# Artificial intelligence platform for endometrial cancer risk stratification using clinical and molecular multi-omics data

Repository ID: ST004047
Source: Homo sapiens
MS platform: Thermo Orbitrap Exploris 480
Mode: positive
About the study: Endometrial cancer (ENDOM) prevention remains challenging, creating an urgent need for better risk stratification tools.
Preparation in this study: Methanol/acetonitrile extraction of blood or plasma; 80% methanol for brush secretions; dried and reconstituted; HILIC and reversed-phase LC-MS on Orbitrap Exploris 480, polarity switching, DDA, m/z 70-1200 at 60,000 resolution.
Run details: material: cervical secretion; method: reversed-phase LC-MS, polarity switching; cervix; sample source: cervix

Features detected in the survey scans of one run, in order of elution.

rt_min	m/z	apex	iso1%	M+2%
4.50	872.542	1.0e6	49	-
4.50	115.075	5.4e5	-	-
4.50	447.766	5.1e5	-	-
4.50	575.699	3.7e5	-	-
4.50	231.159	3.7e5	-	-
4.50	460.311	3.7e5	-	-
4.50	555.623	3.5e5	90	-
4.50	561.024	3.0e5	-	-
4.50	526.615	2.4e5	-	-
4.50	832.931	2.4e5	141	-
4.52	584.357	6.2e5	63	-
4.52	496.340	4.1e5	-	-
4.52	605.050	2.8e5	141	-
4.53	104.992	1.8e6	-	-
4.53	254.137	5.5e5	-	-
4.53	590.374	5.2e5	-	-
4.53	452.278	4.0e5	-	-
4.53	825.749	3.0e5	95	-
4.53	590.709	2.7e5	-	-
4.53	597.856	2.7e5	-	-
4.54	467.301	4.1e6	46	-
4.54	530.283	3.4e6	58	-
4.54	458.788	1.3e6	36	-
4.54	606.369	9.2e5	37	-
4.54	916.568	7.4e5	49	-
4.54	469.779	6.5e5	37	-
4.54	541.274	5.4e5	63	-
4.54	619.725	3.3e5	106	-
4.54	211.133	2.5e5	-	-
4.55	303.178	1.6e6	13	-
4.55	281.196	7.3e5	-	-
4.55	298.223	7.0e5	-	-
4.55	205.084	6.6e5	-	-
4.55	251.126	4.4e5	-	-
4.55	91.054	3.8e5	-	-
4.55	634.736	2.6e5	-	-
4.56	275.049	1.3e6	-	-
4.56	480.801	1.2e6	53	-
4.56	585.324	1.0e6	29	-
4.56	239.149	9.8e5	-	-
4.56	628.383	7.8e5	74	-
4.56	474.291	4.7e5	49	-
4.56	872.384	3.9e5	-	-
4.56	733.333	3.8e5	70	-
4.56	872.132	3.6e5	43	-
4.56	630.860	3.1e5	62	-
4.57	217.107	1.8e6	-	-
4.57	239.089	1.5e6	-	-
4.57	327.189	6.6e5	-	-
4.57	491.792	6.2e5	49	-
4.57	960.596	5.5e5	50	-
4.57	574.801	5.2e5	-	-
4.57	340.233	4.3e5	-	-
4.57	504.338	4.0e5	-	-
4.57	816.394	4.0e5	88	-
4.57	305.207	3.3e5	-	-
4.57	649.076	2.8e5	-	-
4.57	408.213	2.7e5	-	-
4.57	563.350	2.6e5	-	-
4.58	266.137	1.2e6	-	-
4.58	509.955	9.7e5	58	-
4.58	650.395	8.6e5	53	-
4.58	244.155	3.9e5	-	-
4.58	211.144	3.7e5	-	-
4.58	570.360	3.4e5	-	-
4.58	764.428	3.4e5	50	-
4.58	678.427	2.9e5	-	-
4.58	142.071	2.7e5	-	-
4.58	345.188	2.6e5	-	-
4.59	502.814	9.6e5	28	-
4.59	513.805	7.9e5	58	-
4.59	211.034	6.1e5	-	-
4.59	496.303	3.5e5	-	-
4.59	464.296	3.2e5	-	-
4.59	1004.621	3.0e5	-	-
4.59	592.371	2.6e5	-	-
4.59	585.364	2.6e5	-	-
4.60	776.430	9.2e5	53	-
4.60	672.408	8.8e5	47	-
4.60	102.055	5.3e5	-	-
4.60	663.752	3.3e5	73	-
4.60	502.322	3.1e5	-	-
4.60	649.411	2.8e5	-	-
4.60	513.579	2.5e5	-	-
4.62	176.023	9.1e5	-	-
4.62	388.719	6.1e5	-	-
4.62	543.637	4.8e5	-	-
4.62	872.632	4.1e5	-	-
4.62	535.343	3.7e5	-	-
4.62	518.318	3.2e5	-	-
4.62	548.364	2.9e5	-	-
4.62	693.102	2.7e5	-	-
4.63	142.123	2.3e6	-	-
4.63	88.023	1.4e6	-	-
4.63	184.082	1.4e6	-	-
4.63	124.112	1.3e6	-	-
4.63	125.096	1.1e6	-	-
4.63	153.091	1.0e6	-	-
4.63	152.107	1.0e6	-	-
4.63	188.128	9.2e5	-	-
4.63	535.818	8.9e5	47	-
4.63	524.827	8.4e5	55	-
4.63	294.191	6.6e5	-	-
4.63	694.421	5.4e5	82	-
4.63	823.346	5.1e5	-	-
4.63	524.335	4.4e5	-	-
4.63	82.065	4.1e5	-	-
4.63	265.158	3.3e5	-	-
4.63	486.309	3.3e5	-	-
4.63	230.175	3.1e5	-	-
4.64	254.137	2.6e6	11	-
4.64	232.092	1.7e6	-	-
4.64	214.144	1.4e6	-	-
4.64	107.086	8.7e5	-	-
4.64	135.080	7.5e5	-	-
4.64	244.086	5.2e5	-	-
4.64	79.054	4.8e5	-	-
4.64	278.196	4.6e5	-	-
4.64	535.593	4.5e5	-	-
4.64	557.606	4.3e5	-	-
4.64	546.599	4.1e5	-	-
4.64	304.212	3.1e5	-	-
4.64	519.290	2.5e5	-	-
4.64	71.530	2.4e5	-	-
4.64	737.463	2.3e5	-	-
4.65	342.249	1.9e6	12	-
4.65	300.178	1.1e6	-	-
4.65	347.204	9.3e5	-	-
4.65	283.175	7.9e5	-	-
4.65	557.831	7.8e5	-	-
4.65	546.841	7.8e5	64	-
4.65	325.222	6.9e5	-	-
4.65	174.021	6.6e5	-	-
4.65	716.436	5.5e5	-	-
4.65	540.331	5.5e5	-	-
4.65	557.356	5.1e5	41	-
4.65	83.038	5.1e5	-	-
4.65	738.448	3.6e5	52	-
4.65	559.237	3.5e5	-	-
4.65	253.191	3.1e5	-	-
4.65	508.322	2.9e5	-	-
4.65	722.453	2.7e5	-	-
4.66	537.255	1.1e6	28	-
4.66	384.259	7.2e5	-	-
4.66	117.022	6.2e5	-	-
4.66	568.612	6.2e5	-	-
4.66	83.086	6.2e5	-	-
4.66	226.105	3.8e5	-	-
4.66	568.361	3.7e5	-	-
4.66	592.391	3.5e5	-	-
4.66	651.400	3.3e5	-	-
4.66	158.117	2.6e5	-	-
4.66	685.316	2.4e5	-	-
4.67	579.844	7.0e5	73	-
4.67	568.854	6.9e5	-	-
4.67	345.152	3.3e5	-	-
4.67	870.456	3.1e5	-	-
4.67	658.412	2.7e5	-	-
4.67	530.335	2.6e5	-	-
4.67	497.720	2.6e5	-	-
4.68	579.368	5.6e5	67	-
4.68	590.625	4.3e5	-	-
4.68	579.619	4.2e5	-	-
4.68	314.194	3.8e5	-	-
4.68	715.691	3.6e5	-	-
4.68	269.136	2.6e5	-	-
4.69	289.141	1.7e6	-	-
4.69	489.255	1.1e6	29	-
4.69	590.868	6.8e5	-	-
4.69	602.359	5.0e5	-	-
4.69	601.382	4.7e5	55	-
4.69	252.157	3.8e5	-	-
4.69	574.361	3.7e5	-	-
4.69	562.344	3.6e5	-	-
4.69	408.212	3.5e5	-	-
4.69	511.237	3.5e5	-	-
4.69	760.461	3.2e5	-	-
4.69	716.358	2.8e5	-	-
4.69	226.144	2.6e5	-	-
4.69	766.479	2.4e5	-	-
4.70	117.091	3.3e6	7	-
4.70	175.133	1.6e6	13	-
4.70	98.512	1.5e6	-	-
4.70	200.059	1.1e6	-	-
4.70	233.175	6.8e5	-	-
4.70	566.427	6.3e5	-	-
4.70	559.627	4.5e5	-	-
4.70	623.395	4.3e5	-	-
4.70	271.116	3.5e5	-	-
4.70	552.348	3.0e5	-	-
4.70	135.033	2.8e5	-	-
4.70	424.232	2.7e5	-	-
4.71	79.018	4.2e6	-	-
4.71	74.060	3.9e6	-	-
4.71	386.275	2.6e6	19	-
4.71	104.992	1.9e6	-	-
4.71	588.409	8.5e5	29	-
4.71	428.285	7.1e5	-	-
4.71	391.230	6.6e5	-	-
4.71	612.638	5.8e5	-	-
4.71	623.645	4.6e5	56	-
4.71	601.631	4.3e5	-	-
4.71	608.386	4.0e5	-	-
4.71	474.307	3.4e5	-	-
4.71	123.040	2.5e5	-	-
4.71	364.184	2.5e5	-	-
4.73	327.201	5.4e5	-	-
4.73	634.652	4.6e5	-	-
4.73	414.932	3.7e5	-	-
4.73	606.872	3.3e5	-	-
4.73	613.383	3.0e5	-	-
4.73	612.387	2.9e5	-	-
4.74	643.406	4.0e6	67	-
4.74	221.126	1.9e6	-	-
4.74	194.115	1.2e6	-	-
4.74	172.133	7.9e5	-	-
4.74	429.273	7.5e5	-	-
4.74	434.949	6.9e5	77	-
4.74	645.882	6.2e5	-	-
4.74	243.157	5.9e5	-	-
4.74	520.334	4.6e5	-	-
4.74	645.408	4.1e5	-	-
4.74	342.202	2.8e5	-	-
4.74	722.452	2.4e5	-	-
4.74	85.084	2.3e5	-	-
4.75	665.419	3.5e6	67	-
4.75	82.537	2.2e6	-	-
4.75	726.734	1.4e6	83	-
4.75	199.144	8.5e5	-	-
4.75	443.948	6.6e5	71	-
4.75	109.101	5.7e5	-	-
4.75	667.895	5.1e5	79	-
4.75	656.910	5.1e5	-	-
4.75	671.361	4.8e5	-	-
4.75	656.664	4.5e5	-	-
4.75	155.107	4.1e5	-	-
4.75	545.554	4.0e5	-	-
4.75	537.945	3.5e5	-	-
4.75	667.671	3.1e5	-	-
4.75	645.657	3.0e5	-	-
4.75	530.982	2.8e5	-	-
4.75	537.544	2.5e5	-	-
4.75	219.090	2.4e5	-	-
4.76	74.060	4.1e6	-	-
4.76	449.624	7.7e5	-	-
4.76	689.903	6.3e5	71	-
4.76	518.334	4.3e5	-	-
4.76	488.272	3.5e5	-	-
4.76	678.428	3.2e5	-	-
4.77	687.432	2.6e6	75	-
4.77	548.311	1.8e6	53	-
4.77	464.300	1.2e6	-	-
4.77	559.302	1.0e6	51	-
4.77	472.312	9.9e5	-	-
4.77	570.293	6.1e5	-	-
4.77	583.830	5.8e5	64	-
4.77	678.923	4.4e5	-	-
4.77	458.958	4.4e5	-	-
4.77	689.433	4.0e5	-	-
4.77	448.231	3.0e5	-	-
4.77	547.337	2.9e5	-	-
4.77	465.952	2.8e5	-	-
4.77	156.974	2.8e5	-	-
4.77	689.684	2.7e5	-	-
4.77	594.821	2.5e5	-	-
4.77	120.081	2.4e5	-	-
4.77	641.362	2.3e5	-	-
4.78	430.301	3.0e6	19	-
4.78	453.738	1.0e6	60	-
4.78	711.919	4.6e5	84	-
4.78	238.108	4.0e5	-	-
4.78	435.256	4.0e5	-	-
4.78	329.157	3.8e5	-	-
4.78	581.286	3.8e5	-	-
4.78	678.677	3.6e5	-	-
4.78	371.228	3.3e5	-	-
4.78	572.965	3.2e5	-	-
4.78	540.348	2.9e5	-	-
4.78	569.354	2.8e5	-	-
4.78	711.447	2.8e5	-	-
4.79	709.445	2.6e6	67	-
4.79	478.975	1.5e6	72	-
4.79	473.298	7.8e5	-	-
4.79	564.360	3.8e5	-	-
4.79	861.134	3.4e5	-	-
4.79	700.691	2.9e5	-	-
4.80	731.458	1.9e6	65	-
4.80	493.650	1.8e6	71	-
4.80	276.126	9.6e5	-	-
4.80	488.309	4.9e5	-	-
4.80	581.769	4.4e5	-	-
4.80	557.683	2.5e5	-	-
4.80	590.776	2.5e5	-	-
4.81	753.471	1.9e6	62	-
4.81	242.284	9.4e5	-	-
4.81	123.117	7.8e5	-	-
4.81	572.360	4.0e5	-	-
4.81	755.947	3.8e5	-	-
4.81	509.977	3.2e5	-	-
4.83	281.070	3.2e6	13	-
4.83	474.327	2.8e6	28	-
4.83	508.326	2.0e6	88	-
4.83	265.092	1.1e6	-	-
4.83	303.051	9.6e5	-	-
4.83	297.042	7.3e5	-	-
4.83	502.650	6.8e5	-	-
4.83	516.337	6.1e5	-	-
4.83	850.725	5.1e5	156	-
4.83	880.382	4.9e5	-	-
4.83	686.372	4.8e5	-	-
4.83	599.581	4.2e5	-	-
4.83	183.102	4.0e5	-	-
4.83	733.933	3.7e5	103	-
4.83	107.086	3.3e5	-	-
4.83	617.192	2.8e5	-	-
4.83	608.185	2.4e5	-	-
4.84	523.001	3.3e6	71	-
4.84	775.484	1.6e6	76	-
4.84	517.659	5.6e5	-	-
4.84	587.371	3.7e5	-	-
4.84	778.464	3.0e5	-	-
4.85	537.676	3.5e6	60	-
4.85	797.498	1.5e6	79	-
4.85	520.774	1.1e6	86	-
4.85	532.002	7.1e5	-	-
4.85	524.652	4.9e5	-	-
4.85	847.520	4.0e5	-	-
4.85	539.662	3.3e5	-	-
4.85	601.709	3.0e5	-	-
4.86	552.352	2.7e6	102	-
4.86	819.511	1.1e6	70	-
4.86	615.334	7.3e5	-	-
4.86	845.385	6.7e5	90	-
4.86	546.677	6.1e5	88	-
4.86	560.364	4.6e5	-	-
4.86	551.282	3.1e5	-	-
4.86	354.180	3.0e5	-	-
4.86	625.796	3.0e5	-	-
4.87	518.353	3.1e6	24	-
4.87	567.027	3.0e6	80	-
4.87	84.081	2.3e6	-	-
4.87	158.049	1.2e6	-	-
4.87	841.523	9.0e5	70	-
4.87	154.120	6.1e5	-	-
4.87	279.120	4.6e5	-	-
4.87	523.309	3.8e5	-	-
4.87	652.212	3.3e5	-	-
4.87	637.316	3.1e5	-	-
4.88	581.702	3.5e6	78	-
4.88	751.398	8.6e5	-	-
4.88	327.178	7.8e5	-	-
4.88	576.028	5.8e5	-	-
4.88	605.345	5.4e5	-	-
4.88	561.351	4.4e5	116	-
4.88	345.152	4.0e5	-	-
4.88	731.408	3.2e5	130	-
4.88	201.112	3.2e5	-	-
4.89	863.536	8.0e5	84	-
4.89	885.550	7.2e5	78	-
4.89	736.071	6.6e5	137	-
4.89	552.556	4.1e5	-	-
4.89	552.306	4.1e5	-	-
4.89	675.422	3.8e5	-	-
4.89	754.665	3.2e5	-	-
4.89	568.678	3.2e5	-	-
4.89	575.867	3.1e5	-	-
4.89	303.086	2.8e5	-	-
4.89	535.673	2.7e5	-	-
4.89	643.608	2.5e5	-	-
4.89	605.679	2.5e5	-	-
4.90	596.378	3.2e6	105	-
4.90	218.211	2.4e6	-	-
4.90	907.562	6.4e5	63	-
4.90	590.705	5.6e5	67	-
4.90	604.390	4.3e5	-	-
4.90	690.895	4.2e5	88	-
4.90	565.693	3.4e5	-	-
4.90	481.317	3.2e5	-	-
4.90	177.080	3.0e5	-	-
4.90	828.516	2.8e5	-	-
4.90	1101.273	2.5e5	-	-
4.91	562.379	2.7e6	26	-
4.91	611.053	2.6e6	115	-
4.91	576.804	7.3e5	56	-
4.91	660.372	6.9e5	37	-
4.91	457.338	4.2e5	-	-
4.91	473.805	3.9e5	-	-
4.91	598.027	3.6e5	120	-
4.91	696.437	3.0e5	-	-
4.91	139.988	2.7e5	-	-
4.91	117.102	2.6e5	-	-
4.93	640.404	2.4e6	91	-
4.93	625.729	2.3e6	107	-
4.93	484.811	6.4e5	37	-
4.93	156.011	6.1e5	-	-
4.93	491.308	4.8e5	79	-
4.93	605.380	4.3e5	91	-
4.93	929.574	4.1e5	133	-
4.93	579.700	4.0e5	-	-
4.93	620.055	3.5e5	-	-
